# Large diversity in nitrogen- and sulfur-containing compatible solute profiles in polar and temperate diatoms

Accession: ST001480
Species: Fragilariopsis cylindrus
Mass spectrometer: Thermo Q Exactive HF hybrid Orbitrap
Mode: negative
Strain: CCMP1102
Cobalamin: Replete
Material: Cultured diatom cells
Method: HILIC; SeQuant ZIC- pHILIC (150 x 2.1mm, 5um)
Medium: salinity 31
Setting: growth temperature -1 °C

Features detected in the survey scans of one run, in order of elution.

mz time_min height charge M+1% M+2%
61.027 16.11 3.0e5 - - -
92.049 16.11 2.6e5 - - -
133.086 16.11 1.1e5 - - -
171.012 16.12 1.6e5 - - -
139.050 16.12 1.2e5 - - -
112.998 16.12 1.1e5 - - -
118.998 16.14 1.5e5 - - -
100.039 16.14 1.5e5 - - -
61.005 16.15 2.8e5 - - -
111.008 16.15 2.0e5 - - -
147.029 16.15 1.7e5 - - -
251.032 16.17 2.8e5 - - -
283.637 16.17 8.2e4 - - -
110.024 16.18 1.2e5 - - -
391.119 16.18 9.6e4 - - -
60.973 16.20 1.5e5 - - -
85.028 16.20 1.4e5 - - -
213.074 16.21 2.0e5 - - -
114.935 16.21 1.9e5 - - -
88.987 16.21 1.6e5 - - -
80.011 16.21 1.4e5 - - -
60.869 16.23 6.7e5 - - -
216.909 16.23 1.7e5 - - -
385.102 16.23 1.4e5 - - -
115.003 16.23 1.3e5 - - -
305.048 16.26 2.0e5 - - -
78.958 16.26 1.3e5 - - -
82.029 16.28 7.2e5 - - -
115.075 16.28 1.7e5 - - -
108.056 16.28 1.3e5 - - -
135.030 16.28 1.1e5 - - -
425.095 16.28 9.1e4 - - -
146.072 16.29 4.2e5 - - -
124.051 16.29 3.7e5 - - -
90.009 16.29 3.3e5 - - -
123.019 16.29 1.5e5 - - -
112.998 16.29 1.1e5 - - -
427.086 16.29 1.1e5 - - -
196.976 16.31 1.7e5 - - -
143.107 16.31 1.4e5 - - -
502.264 16.31 1.2e5 - - -
209.009 16.31 1.2e5 - - -
61.027 16.32 3.0e5 - - -
88.003 16.32 1.0e5 - - -
61.017 16.34 3.3e5 - - -
154.947 16.34 2.2e5 - - -
227.501 16.34 1.9e5 - - -
116.933 16.34 9.4e4 - - -
149.008 16.35 2.9e5 - - -
107.037 16.35 1.6e5 - - -
60.869 16.37 7.2e5 - - -
60.979 16.37 2.5e5 - - -
60.967 16.37 1.8e5 - - -
339.904 16.37 1.0e5 - - -
147.030 16.38 1.8e5 - - -
61.010 16.38 1.6e5 - - -
277.040 16.38 1.3e5 - - -
60.957 16.41 2.6e5 - - -
87.019 16.43 1.5e5 - - -
88.039 16.43 1.4e5 - - -
146.045 16.43 1.1e5 - - -
136.051 16.45 7.1e5 - - -
273.014 16.46 1.8e5 - - -
127.050 16.46 1.6e5 - - -
191.057 16.46 1.5e5 - - -
133.040 16.49 3.9e5 - - -
172.062 16.49 2.8e5 - - -
201.078 16.49 2.3e5 - - -
133.059 16.49 1.7e5 - - -
117.019 16.49 1.7e5 - - -
228.089 16.49 1.6e5 - - -
94.004 16.49 1.4e5 - - -
100.039 16.49 1.3e5 - - -
176.057 16.49 9.0e4 - - -
90.009 16.52 6.0e5 - - -
188.057 16.52 1.7e5 - - -
143.107 16.52 1.2e5 - - -
107.024 16.54 7.5e5 - - -
171.067 16.54 7.5e5 - - -
108.019 16.54 7.3e5 - - -
123.055 16.54 7.1e5 - - -
133.051 16.54 6.8e5 - - -
159.067 16.54 6.3e5 - - -
82.040 16.54 6.1e5 - - -
110.035 16.54 5.5e5 - - -
162.067 16.54 5.4e5 - - -
124.051 16.54 5.4e5 - - -
121.040 16.54 5.3e5 - - -
95.024 16.54 5.2e5 - - -
177.078 16.54 4.8e5 - - -
149.046 16.54 4.7e5 - - -
93.008 16.54 4.5e5 - - -
111.055 16.54 4.5e5 - - -
147.067 16.54 4.5e5 - - -
187.062 16.54 3.8e5 - - -
138.066 16.54 3.5e5 - - -
144.056 16.54 3.5e5 - - -
190.073 16.54 3.4e5 - - -
198.078 16.54 3.3e5 - - -
173.083 16.54 3.3e5 - - -
216.089 16.54 3.0e5 - - -
123.019 16.54 2.6e5 - - -
135.055 16.54 2.5e5 - - -
120.019 16.54 2.4e5 - - -
183.067 16.54 2.4e5 - - -
164.046 16.54 2.4e5 - - -
184.062 16.54 2.3e5 - - -
108.056 16.54 2.3e5 - - -
166.061 16.54 2.3e5 - - -
164.082 16.54 2.1e5 - - -
191.093 16.54 2.1e5 - - -
135.030 16.54 2.0e5 - - -
139.050 16.54 2.0e5 - - -
140.046 16.54 2.0e5 - - -
200.094 16.54 1.9e5 - - -
158.046 16.54 1.8e5 - - -
119.060 16.54 1.8e5 - - -
84.008 16.54 1.8e5 - - -
185.083 16.54 1.7e5 - - -
129.018 16.54 1.6e5 - - -
79.029 16.54 1.4e5 - - -
135.067 16.54 1.4e5 - - -
156.056 16.54 1.4e5 - - -
210.078 16.55 1.9e5 - - -
178.062 16.57 1.5e5 - - -
72.008 16.57 1.4e5 - - -
73.028 16.58 2.0e5 - - -
271.023 16.58 1.9e5 - - -
80.011 16.58 1.5e5 - - -
112.984 16.58 1.3e5 - - -
87.044 16.58 1.0e5 - - -
61.002 16.60 6.7e5 - - -
60.979 16.60 4.6e5 - - -
61.004 16.60 3.5e5 - - -
61.998 16.60 1.9e5 - - -
60.957 16.62 3.0e5 - - -
159.030 16.62 1.4e5 - - -
214.081 16.63 1.9e5 - - -
99.008 16.63 8.9e4 - - -
61.017 16.65 2.9e5 - - -
111.019 16.66 2.7e5 - - -
113.035 16.66 1.5e5 - - -
225.004 16.69 1.5e5 - - -
61.027 16.72 3.3e5 - - -
227.497 16.72 2.1e5 - - -
87.044 16.72 1.3e5 - - -
164.082 16.74 1.7e5 - - -
66.009 16.77 6.9e5 - - -
114.935 16.77 2.3e5 - - -
112.039 16.77 2.2e5 - - -
60.869 16.79 7.1e5 - - -
165.078 16.79 1.6e5 - - -
313.005 16.80 1.8e5 - - -
61.005 16.82 2.9e5 - - -
175.062 16.83 5.4e5 - - -
189.078 16.83 5.2e5 - - -
227.499 16.83 2.3e5 - - -
71.013 16.83 1.7e5 - - -
119.061 16.83 1.6e5 - - -
87.019 16.83 1.6e5 - - -
91.021 16.83 9.8e4 - - -
117.018 16.85 1.8e5 - - -
206.163 16.85 1.0e5 - - -
61.115 16.86 7.3e5 - - -
60.869 16.88 6.8e5 - - -
238.892 16.88 6.7e5 - - -
115.039 16.88 1.9e5 - - -
260.874 16.88 1.6e5 - - -
96.976 16.88 1.2e5 - - -
101.060 16.89 1.1e5 - - -
118.941 16.92 5.5e5 - - -
96.969 16.92 2.5e5 - - -
123.901 16.92 1.2e5 - - -
60.980 16.94 2.6e5 - - -
61.006 16.94 1.9e5 - - -
78.958 16.94 1.6e5 - - -
175.062 16.96 6.3e5 - - -
107.024 16.96 5.5e5 - - -
147.067 16.96 4.6e5 - - -
125.035 16.96 3.7e5 - - -
116.024 16.96 3.7e5 - - -
134.071 16.96 3.0e5 - - -
198.078 16.96 3.0e5 - - -
113.035 16.96 2.4e5 - - -
216.089 16.96 2.2e5 - - -
89.013 16.96 2.2e5 - - -
158.046 16.96 2.2e5 - - -
108.056 16.96 2.1e5 - - -
110.024 16.96 1.8e5 - - -
161.083 16.96 1.8e5 - - -
184.062 16.96 1.7e5 - - -
183.067 16.96 1.7e5 - - -
156.056 16.96 1.7e5 - - -
201.078 16.96 1.7e5 - - -
200.094 16.96 1.3e5 - - -
191.057 16.96 1.2e5 - - -
225.090 16.96 9.6e4 - - -
213.074 16.97 1.9e5 - - -
119.024 16.99 2.7e5 - - -
166.062 16.99 1.7e5 - - -
127.050 16.99 1.5e5 - - -
165.078 16.99 1.4e5 - - -
120.019 16.99 1.3e5 - - -
133.051 17.00 4.9e5 - - -
164.046 17.00 1.9e5 - - -
210.078 17.00 1.9e5 - - -
188.057 17.00 1.6e5 - - -
228.089 17.00 1.5e5 - - -
133.059 17.00 1.4e5 - - -
203.094 17.00 1.4e5 - - -
87.044 17.00 1.1e5 - - -
88.039 17.00 1.1e5 - - -
110.043 17.02 1.2e5 - - -
61.017 17.03 2.4e5 - - -
204.089 17.03 1.5e5 - - -
72.008 17.03 1.4e5 - - -
174.067 17.05 1.2e5 - - -
129.018 17.05 1.1e5 - - -
60.869 17.06 7.5e5 - - -
173.046 17.06 2.9e5 - - -
101.060 17.08 1.3e5 - - -
60.967 17.11 2.2e5 - - -
80.011 17.11 1.2e5 - - -
225.004 17.11 1.1e5 - - -
135.944 17.13 5.2e5 - - -
137.940 17.13 2.3e5 - - -
262.908 17.13 1.2e5 - - -
152.917 17.16 1.9e5 - - -
91.021 17.16 1.4e5 - - -
192.910 17.16 1.3e5 - - -
78.958 17.16 9.5e4 - - -
113.023 17.17 9.3e4 - - -
166.957 17.19 1.3e5 - - -
115.075 17.19 1.2e5 - - -
61.005 17.20 2.0e5 - - -
154.061 17.20 9.4e4 - - -
148.051 17.22 7.5e5 - - -
163.062 17.22 7.1e5 - - -
66.009 17.22 6.5e5 - - -
65.997 17.22 6.4e5 - - -
131.035 17.22 5.7e5 - - -
159.067 17.22 5.7e5 - - -
150.066 17.22 5.3e5 - - -
108.019 17.22 4.5e5 - - -
113.035 17.22 2.5e5 - - -
227.496 17.22 2.3e5 - - -
76.003 17.22 2.2e5 - - -
164.046 17.22 1.8e5 - - -
84.019 17.22 1.8e5 - - -
134.071 17.22 1.7e5 - - -
104.024 17.22 1.6e5 - - -
127.050 17.22 1.5e5 - - -
110.043 17.22 1.4e5 - - -
249.970 17.22 1.2e5 - - -
112.998 17.22 1.1e5 - - -
96.056 17.24 1.3e5 - - -
135.055 17.24 1.2e5 - - -
96.976 17.24 9.6e4 - - -
122.967 17.25 2.2e5 - - -
88.039 17.25 1.1e5 - - -
87.044 17.25 9.0e4 - - -
158.934 17.27 2.2e5 - - -
112.984 17.27 1.5e5 - - -
216.909 17.27 1.5e5 - - -
122.035 17.28 5.9e5 - - -
133.051 17.28 4.6e5 - - -
124.051 17.28 3.8e5 - - -
138.030 17.28 1.7e5 - - -
183.067 17.28 1.5e5 - - -
191.093 17.28 1.2e5 - - -
94.029 17.28 1.2e5 - - -
82.029 17.30 6.7e5 - - -
95.024 17.30 5.3e5 - - -
110.035 17.30 4.9e5 - - -
107.024 17.30 4.3e5 - - -
175.062 17.30 4.0e5 - - -
111.055 17.30 3.9e5 - - -
138.066 17.30 3.4e5 - - -
69.008 17.30 2.1e5 - - -
100.039 17.30 1.6e5 - - -
133.059 17.30 1.6e5 - - -
110.024 17.30 1.5e5 - - -
135.030 17.30 1.5e5 - - -
164.082 17.30 1.2e5 - - -
133.013 17.30 8.6e4 - - -
125.035 17.31 3.2e5 - - -
97.040 17.31 2.9e5 - - -
136.051 17.33 7.6e5 - - -
152.046 17.33 2.0e5 - - -
80.011 17.33 1.3e5 - - -
206.163 17.33 1.1e5 - - -
123.901 17.35 1.4e5 - - -
108.039 17.35 9.9e4 - - -
116.934 17.36 1.1e5 - - -
93.008 17.38 3.1e5 - - -
61.027 17.38 2.8e5 - - -
198.078 17.38 2.2e5 - - -
89.013 17.38 2.1e5 - - -
174.067 17.38 2.0e5 - - -
115.075 17.38 2.0e5 - - -
191.057 17.38 1.5e5 - - -
139.050 17.38 1.4e5 - - -
501.280 17.38 1.3e5 - - -
131.035 17.40 7.0e5 - - -
118.040 17.40 6.5e5 - - -
122.035 17.40 6.3e5 - - -
105.045 17.40 6.2e5 - - -
130.040 17.40 6.0e5 - - -
134.035 17.40 5.8e5 - - -
171.067 17.40 4.9e5 - - -
90.009 17.40 4.1e5 - - -
173.046 17.40 2.4e5 - - -
160.051 17.40 2.2e5 - - -
216.089 17.40 2.0e5 - - -
225.089 17.40 1.4e5 - - -
78.958 17.40 1.2e5 - - -
147.030 17.40 1.1e5 - - -
61.005 17.41 2.8e5 - - -
87.019 17.41 1.4e5 - - -
73.028 17.43 2.0e5 - - -
61.010 17.43 1.7e5 - - -
184.062 17.48 1.8e5 - - -
262.908 17.48 1.5e5 - - -
271.023 17.48 1.3e5 - - -
88.003 17.48 1.3e5 - - -
285.155 17.48 1.2e5 - - -
91.021 17.48 1.2e5 - - -
156.942 17.49 4.3e5 - - -
84.008 17.49 1.5e5 - - -
107.037 17.49 1.4e5 - - -
89.023 17.49 1.3e5 - - -
183.067 17.51 1.3e5 - - -
200.057 17.51 1.1e5 - - -
222.915 17.52 3.1e5 - - -
87.044 17.52 1.1e5 - - -
139.050 17.52 1.1e5 - - -
228.089 17.52 1.0e5 - - -
61.115 17.54 7.2e5 - - -
60.869 17.54 7.1e5 - - -
133.040 17.54 2.2e5 - - -
146.035 17.54 2.1e5 - - -
190.073 17.54 1.9e5 - - -
188.057 17.54 1.4e5 - - -
134.071 17.54 1.3e5 - - -
138.030 17.54 9.5e4 - - -
135.055 17.54 9.0e4 - - -
113.035 17.55 1.4e5 - - -
216.909 17.55 1.2e5 - - -
210.078 17.55 1.1e5 - - -
108.039 17.55 8.2e4 - - -
61.027 17.57 3.4e5 - - -
148.952 17.57 9.3e4 - - -
224.906 17.59 1.4e5 - - -
90.009 17.60 4.3e5 - - -
160.051 17.60 2.3e5 - - -
213.074 17.60 2.1e5 - - -
173.083 17.60 1.8e5 - - -
228.932 17.60 1.8e5 - - -
88.039 17.60 1.5e5 - - -
119.060 17.60 1.3e5 - - -
150.030 17.60 1.2e5 - - -
87.019 17.62 1.7e5 - - -
249.970 17.62 1.3e5 - - -
192.910 17.62 1.2e5 - - -
72.008 17.63 1.6e5 - - -
166.957 17.65 9.6e4 - - -
61.010 17.68 1.6e5 - - -
60.869 17.70 6.8e5 - - -
60.979 17.70 3.4e5 - - -
61.009 17.72 1.9e5 - - -
171.012 17.73 1.1e5 - - -
188.939 17.75 1.5e5 - - -
80.011 17.75 1.5e5 - - -
60.974 17.78 1.9e5 - - -
87.044 17.78 9.5e4 - - -
237.125 17.78 8.8e4 - - -
161.082 17.79 1.2e5 - - -
178.062 17.81 1.3e5 - - -
210.059 17.82 2.3e5 - - -
129.091 17.82 1.1e5 - - -
110.024 17.82 9.6e4 - - -
90.009 17.84 5.0e5 - - -
173.046 17.84 3.0e5 - - -
120.019 17.84 2.2e5 - - -
94.004 17.84 1.8e5 - - -
84.008 17.84 1.3e5 - - -
204.089 17.84 1.1e5 - - -
96.976 17.86 1.1e5 - - -
61.009 17.87 1.8e5 - - -
74.993 17.87 1.4e5 - - -
214.081 17.89 2.3e5 - - -
60.979 17.92 3.6e5 - - -
110.043 17.92 1.9e5 - - -
135.030 17.92 1.2e5 - - -
112.998 17.92 9.7e4 - - -
123.901 17.92 8.5e4 - - -
141.001 17.93 1.5e5 - - -
228.089 17.93 1.1e5 - - -
158.934 17.95 9.1e4 - - -
80.964 17.96 6.9e5 - - -
